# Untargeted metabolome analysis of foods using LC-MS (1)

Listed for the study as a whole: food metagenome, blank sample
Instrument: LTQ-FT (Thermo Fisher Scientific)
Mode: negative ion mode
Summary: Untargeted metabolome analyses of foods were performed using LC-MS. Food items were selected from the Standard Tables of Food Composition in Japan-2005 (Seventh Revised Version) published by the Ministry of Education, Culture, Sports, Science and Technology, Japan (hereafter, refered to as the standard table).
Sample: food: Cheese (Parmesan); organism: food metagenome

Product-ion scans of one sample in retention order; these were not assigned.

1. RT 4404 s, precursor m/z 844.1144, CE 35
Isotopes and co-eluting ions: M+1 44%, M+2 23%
strong (>30%): 593.1713 594.1708

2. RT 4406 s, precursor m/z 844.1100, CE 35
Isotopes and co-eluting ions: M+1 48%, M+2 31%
strong (>30%): 593.1058

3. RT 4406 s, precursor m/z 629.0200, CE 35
strong (>30%): 377.0618
medium (5-30%): 378.0181

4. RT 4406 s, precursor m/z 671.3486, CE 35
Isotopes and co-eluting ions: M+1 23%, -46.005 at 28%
strong (>30%): 625.2875
medium (5-30%): 397.1946

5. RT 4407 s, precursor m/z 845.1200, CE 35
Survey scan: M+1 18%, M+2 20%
strong (>30%): 593.1533 594.2692

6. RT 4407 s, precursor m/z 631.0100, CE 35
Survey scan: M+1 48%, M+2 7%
strong (>30%): 379.0184 380.0925
medium (5-30%): 378.0182

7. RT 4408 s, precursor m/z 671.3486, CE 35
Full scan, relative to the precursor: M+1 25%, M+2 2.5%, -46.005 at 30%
strong (>30%): 625.1953
weak (<5%): 397.1783

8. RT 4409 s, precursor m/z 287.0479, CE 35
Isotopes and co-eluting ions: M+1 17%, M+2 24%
strong (>30%): 251.1022
medium (5-30%): 269.1797

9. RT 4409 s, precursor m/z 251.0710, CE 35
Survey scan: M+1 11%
strong (>30%): 209.1108 210.1227 223.0487 224.1012
medium (5-30%): 166.9415 169.9134 173.9786 181.2283 182.0071 195.1057 214.9705 216.9303 225.1155 226.1197 237.2052 238.2566
weak (<5%): 149.0053 196.0464

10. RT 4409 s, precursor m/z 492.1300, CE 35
strong (>30%): 454.2142 456.2068
medium (5-30%): 455.2573
weak (<5%): 445.3043

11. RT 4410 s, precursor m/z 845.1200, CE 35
strong (>30%): 593.1276 594.2442

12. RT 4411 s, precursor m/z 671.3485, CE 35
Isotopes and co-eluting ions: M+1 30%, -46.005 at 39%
strong (>30%): 625.2025
medium (5-30%): 397.0988

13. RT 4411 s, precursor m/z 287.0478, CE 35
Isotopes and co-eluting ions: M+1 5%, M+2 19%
strong (>30%): 251.0950
medium (5-30%): 269.1786

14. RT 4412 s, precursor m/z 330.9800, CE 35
strong (>30%): 313.3605
medium (5-30%): 169.9592 183.0216 214.1601 269.1968 271.3226 285.0271 287.1890 295.0930 312.3420
weak (<5%): 260.1444 284.2444 314.1190

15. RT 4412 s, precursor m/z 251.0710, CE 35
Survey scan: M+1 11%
strong (>30%): 208.1043 209.1748 216.9107 223.1069 224.1231 237.1959
medium (5-30%): 140.8312 167.0085 168.0986 170.0942 180.1364 181.1819 182.0602 194.9558 207.1366 210.1124 214.9061 222.0201 225.1432 226.1697 235.2415
weak (<5%): 105.8810

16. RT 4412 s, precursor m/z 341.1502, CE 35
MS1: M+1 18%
strong (>30%): 297.1910
medium (5-30%): 323.2726

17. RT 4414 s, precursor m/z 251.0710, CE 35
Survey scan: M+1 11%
strong (>30%): 207.0613 208.0414 222.1663 223.1953
medium (5-30%): 148.9927 180.1398 180.9404 206.1253 209.1579 224.1551 233.1778 235.7372 237.1307
weak (<5%): 146.0434 249.2557

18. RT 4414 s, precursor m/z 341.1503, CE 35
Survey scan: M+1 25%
strong (>30%): 297.1513
medium (5-30%): 323.3461
weak (<5%): 253.2598

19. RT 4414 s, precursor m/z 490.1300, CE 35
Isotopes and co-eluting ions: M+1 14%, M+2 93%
strong (>30%): 454.2044

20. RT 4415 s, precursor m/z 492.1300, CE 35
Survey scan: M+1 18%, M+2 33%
strong (>30%): 454.1845 456.2321
medium (5-30%): 455.2076
weak (<5%): 445.4689 457.3411

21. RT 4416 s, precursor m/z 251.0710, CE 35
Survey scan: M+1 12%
strong (>30%): 207.1858 208.1240 223.1783
medium (5-30%): 164.9043 206.1904 209.1960 224.2666 234.9675
weak (<5%): 182.1591

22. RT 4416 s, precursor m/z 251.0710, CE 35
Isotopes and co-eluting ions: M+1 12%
strong (>30%): 207.1632 208.0836 209.0579 222.0915 223.1538 224.1862
medium (5-30%): 117.1027 148.9503 165.1968 179.1490 180.0249 181.1863 195.1103 215.9612
weak (<5%): 233.1656

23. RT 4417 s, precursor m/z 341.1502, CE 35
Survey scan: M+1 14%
strong (>30%): 297.2935
weak (<5%): 323.3087

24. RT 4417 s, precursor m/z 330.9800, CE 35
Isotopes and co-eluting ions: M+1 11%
strong (>30%): 313.2484
medium (5-30%): 170.1402 213.9041 217.2206 250.2473 285.1442 287.1549 310.3435
weak (<5%): 116.1397 157.9126 263.0155 315.3530

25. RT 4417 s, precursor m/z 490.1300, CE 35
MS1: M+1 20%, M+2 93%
strong (>30%): 454.1665

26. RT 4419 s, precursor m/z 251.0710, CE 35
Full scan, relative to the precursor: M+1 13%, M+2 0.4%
strong (>30%): 207.1415 208.0387 222.0966 223.1197
medium (5-30%): 160.8284 180.1386 193.1149 204.9965 206.0584 209.1974 214.9109 224.2074

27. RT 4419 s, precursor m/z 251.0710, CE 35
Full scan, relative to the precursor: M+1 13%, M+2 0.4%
strong (>30%): 207.0658 208.1016 222.0053 223.0275
medium (5-30%): 148.9036 193.1586 195.1241 209.1419 216.0142 224.1192 235.2790 237.2346
weak (<5%): 129.9938 180.1899 180.9747 194.0399 236.1984

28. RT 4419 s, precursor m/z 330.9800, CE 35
strong (>30%): 313.3272
medium (5-30%): 170.1079 213.9673 286.7968
weak (<5%): 115.8754 263.0789

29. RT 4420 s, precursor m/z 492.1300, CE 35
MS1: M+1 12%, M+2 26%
strong (>30%): 454.2016 456.3574
medium (5-30%): 455.5359

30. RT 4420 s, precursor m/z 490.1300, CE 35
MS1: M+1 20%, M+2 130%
strong (>30%): 454.2464

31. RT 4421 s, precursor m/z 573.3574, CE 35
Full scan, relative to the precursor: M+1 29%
strong (>30%): 426.3140 443.4484 555.5201
medium (5-30%): 275.1611 277.2504 311.3569 408.4089 425.4197 554.7901

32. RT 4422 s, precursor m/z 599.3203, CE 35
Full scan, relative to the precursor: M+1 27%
strong (>30%): 240.9527 283.3459 419.4385 581.3666
medium (5-30%): 315.0205 503.2947 515.3970 519.4256 538.3208 563.2056
weak (<5%): 199.9285 484.3895 537.3361

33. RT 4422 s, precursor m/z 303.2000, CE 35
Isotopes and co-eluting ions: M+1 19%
strong (>30%): 285.3057

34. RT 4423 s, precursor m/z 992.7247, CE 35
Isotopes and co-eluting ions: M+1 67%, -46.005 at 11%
strong (>30%): 826.4080 896.4354 945.9598 946.5604 972.7437
medium (5-30%): 424.4365 569.3020 689.4296 909.7084

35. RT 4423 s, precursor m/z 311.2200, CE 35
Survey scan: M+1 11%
strong (>30%): 183.0480 185.0389 215.1818 275.3013 293.2660
medium (5-30%): 197.0045 211.2098 267.2112
weak (<5%): 184.0718

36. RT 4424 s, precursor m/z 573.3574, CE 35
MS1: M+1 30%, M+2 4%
strong (>30%): 426.4426 443.3639 555.4300
medium (5-30%): 275.2444 295.3550 311.2768 408.3246 425.3430
weak (<5%): 372.3135

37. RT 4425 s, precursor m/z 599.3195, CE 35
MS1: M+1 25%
strong (>30%): 240.9691 315.0975 419.3954
medium (5-30%): 167.9377 413.1171 451.3836 468.2578 503.4123 511.3692 553.6110 562.2507 563.2220 568.9627 580.8568 581.5020
weak (<5%): 316.2109 353.3766 519.4620 579.2148

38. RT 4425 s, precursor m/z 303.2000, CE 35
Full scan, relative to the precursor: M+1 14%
strong (>30%): 285.2791

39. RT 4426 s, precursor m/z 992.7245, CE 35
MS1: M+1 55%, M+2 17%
strong (>30%): 678.3957 939.5455 946.5613 948.6772 975.3928
medium (5-30%): 718.2875

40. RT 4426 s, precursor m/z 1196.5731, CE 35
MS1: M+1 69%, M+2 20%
strong (>30%): 820.4819 987.4625 1178.5925
medium (5-30%): 733.4202 903.3561 916.7744 1031.3933 1079.6224 1134.6343
weak (<5%): 439.1939 489.4413 804.3830 831.3121 1013.4709

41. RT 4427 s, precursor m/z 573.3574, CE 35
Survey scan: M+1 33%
strong (>30%): 426.4565 443.4736 555.5378
medium (5-30%): 275.1728 295.3395 311.1880 372.3418 408.3642 425.5068 444.5438 556.7227

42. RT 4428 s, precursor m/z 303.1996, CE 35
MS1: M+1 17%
strong (>30%): 285.2013

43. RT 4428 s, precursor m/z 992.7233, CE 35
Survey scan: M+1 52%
strong (>30%): 453.7301 946.5422 974.4857
medium (5-30%): 690.3218 740.8285 825.9961 854.4247 857.2212 874.7566

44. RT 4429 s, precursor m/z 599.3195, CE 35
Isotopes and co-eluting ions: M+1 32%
strong (>30%): 241.1025 315.1294 419.2836 580.8580 581.5533
medium (5-30%): 220.0108 290.1519 311.3589 341.3210 415.0927 431.3524 437.5036 470.3687 479.3749 495.4763 502.8856 519.2027 527.4406 537.5391 555.3828 563.2491 565.2828

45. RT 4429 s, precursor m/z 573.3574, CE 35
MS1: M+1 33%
strong (>30%): 426.3463 443.3809 555.4174
medium (5-30%): 275.2532 295.2969 311.2775 372.3395 408.3530 409.2855 427.3980 444.4380 556.4131
weak (<5%): 329.2516

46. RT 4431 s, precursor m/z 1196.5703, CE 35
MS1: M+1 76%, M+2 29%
strong (>30%): 1178.6526
medium (5-30%): 374.2934 804.7133 820.5410 987.5345 1031.6265 1134.5477 1178.0496
weak (<5%): 885.2845

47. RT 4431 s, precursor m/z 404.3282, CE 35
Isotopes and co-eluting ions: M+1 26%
strong (>30%): 360.4113

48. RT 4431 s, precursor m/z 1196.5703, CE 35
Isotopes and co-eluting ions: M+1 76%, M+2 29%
strong (>30%): 987.4038 1178.5455 1179.5455
medium (5-30%): 706.6265 733.5171 804.4554 805.5405 820.4234 821.4220 885.5294 904.5974 932.5350 988.4591 1031.3813 1032.1128 1032.7271 1134.3701 1152.6477
weak (<5%): 715.6245 734.5618

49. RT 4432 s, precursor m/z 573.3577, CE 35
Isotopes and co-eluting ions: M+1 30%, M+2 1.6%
strong (>30%): 426.3276 443.3486 555.3969
medium (5-30%): 274.9919 277.2132 295.3022 329.2354 427.4471 444.3380 538.3648 556.4482

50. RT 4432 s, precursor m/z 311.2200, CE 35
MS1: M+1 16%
strong (>30%): 182.9930 185.1184 215.1985 275.1776 293.3531
medium (5-30%): 183.9461 197.1854 211.1769 223.2086 239.1984 249.2883 267.3155
weak (<5%): 253.2219 269.1577

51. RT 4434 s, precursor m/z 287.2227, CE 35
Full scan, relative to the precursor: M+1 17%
strong (>30%): 227.2726 269.2332
medium (5-30%): 171.1189 242.8365 251.1715 267.2948

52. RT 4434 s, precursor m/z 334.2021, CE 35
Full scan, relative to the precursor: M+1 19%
strong (>30%): 180.0065
medium (5-30%): 162.9981 290.2104

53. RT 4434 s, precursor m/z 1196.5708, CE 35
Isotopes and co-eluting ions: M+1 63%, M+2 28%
strong (>30%): 820.5529 1178.6379
medium (5-30%): 374.3421 489.3754 733.5232 804.5558 987.3438 1031.5801
weak (<5%): 834.5791

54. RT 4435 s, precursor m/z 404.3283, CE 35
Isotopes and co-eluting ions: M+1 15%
strong (>30%): 360.4041

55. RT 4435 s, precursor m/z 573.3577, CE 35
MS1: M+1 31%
strong (>30%): 426.4148 443.3312 555.5158
medium (5-30%): 295.2501 372.2684 408.3535 425.3138 444.4817 536.1629 538.0670 556.4744
weak (<5%): 277.2470 409.4952

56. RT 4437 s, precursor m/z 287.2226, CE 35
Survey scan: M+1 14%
strong (>30%): 227.1827 269.2744
medium (5-30%): 251.2133
weak (<5%): 171.1594 258.1730

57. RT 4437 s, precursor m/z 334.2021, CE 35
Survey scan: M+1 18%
strong (>30%): 179.9942
medium (5-30%): 290.2321
weak (<5%): 163.0722

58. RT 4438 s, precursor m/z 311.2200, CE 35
strong (>30%): 183.0468 275.2886 293.2162
medium (5-30%): 183.9167 185.0984 197.1630 211.2188 215.1076 223.1880 267.2164
weak (<5%): 235.2771

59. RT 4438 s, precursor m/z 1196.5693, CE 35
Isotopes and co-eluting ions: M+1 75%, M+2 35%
strong (>30%): 820.4506 1178.5264 1179.6165
medium (5-30%): 374.3476 733.4240 821.3868 822.5809 903.7249 949.3136 987.4886 988.2968 1031.4757 1032.4122 1135.6611
weak (<5%): 489.1807 524.3934 742.6915

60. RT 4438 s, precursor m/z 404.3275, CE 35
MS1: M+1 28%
strong (>30%): 325.2543 340.1422 366.1223 386.0993 387.0580 387.6637 390.4450
medium (5-30%): 150.9271 162.8774 185.2209 216.2682 244.2480 286.0487 310.9304 318.0720 331.1060 335.2568 358.4122 361.3255 367.9893 369.1497 375.9707
